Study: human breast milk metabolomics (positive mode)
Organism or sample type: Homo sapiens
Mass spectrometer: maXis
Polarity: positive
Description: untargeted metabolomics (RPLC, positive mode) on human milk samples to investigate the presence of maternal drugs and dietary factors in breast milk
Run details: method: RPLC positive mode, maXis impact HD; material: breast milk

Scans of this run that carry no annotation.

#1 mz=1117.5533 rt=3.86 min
strong (>30%): 286.175
medium (5-30%): 287.178 183.151 974.969 184.159 774.357 211.147 290.688 975.463 775.375

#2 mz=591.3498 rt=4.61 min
strong (>30%): 278.191
medium (5-30%): 279.194 233.133
weak (<5%): 234.136 117.070 191.087 105.070 91.054

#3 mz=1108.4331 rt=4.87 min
strong (>30%): 138.055 204.087 226.119 168.066 366.142 345.179 126.055 136.075
medium (5-30%): 512.191 183.149

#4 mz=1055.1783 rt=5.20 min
strong (>30%): 226.118 203.121 155.119 110.071 511.283 211.144 115.087 183.150 197.129 324.170

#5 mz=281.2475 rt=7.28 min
strong (>30%): 149.025
medium (5-30%): 151.113 121.033 111.092 150.030 138.095 153.086 204.885 156.088 133.020

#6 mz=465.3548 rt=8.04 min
strong (>30%): 465.355
medium (5-30%): 353.228 171.141
weak (<5%): 270.867 245.758 301.072 135.078 278.127 162.915 354.247

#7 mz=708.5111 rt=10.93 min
strong (>30%): 551.329 607.392 495.267 663.455 608.397 552.331
medium (5-30%): 496.266 664.457 439.205 609.397

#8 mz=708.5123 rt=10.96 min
strong (>30%): 551.329 607.391 495.265 663.456 552.330 608.398
medium (5-30%): 664.456 439.201 496.272 609.399

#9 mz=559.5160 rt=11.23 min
strong (>30%): 559.515
weak (<5%): 326.873 287.197 501.255 162.996 389.105 141.083 517.428 504.411 534.463

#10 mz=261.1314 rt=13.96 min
strong (>30%): 261.132
medium (5-30%): 204.081 107.056 149.060 159.123 135.078 151.108 166.122 205.124 168.083

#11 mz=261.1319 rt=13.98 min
strong (>30%): 261.131
medium (5-30%): 133.065 189.092 133.103 148.088 259.110 120.057 165.095 246.912 163.120

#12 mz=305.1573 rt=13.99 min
strong (>30%): 305.157
medium (5-30%): 212.238 80.051 136.110 87.044 145.104 159.119 106.081 91.054 163.126

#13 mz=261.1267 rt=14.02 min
strong (>30%): 261.126 189.087 133.063 161.094 206.114 121.063 245.153 107.047 136.073 162.096
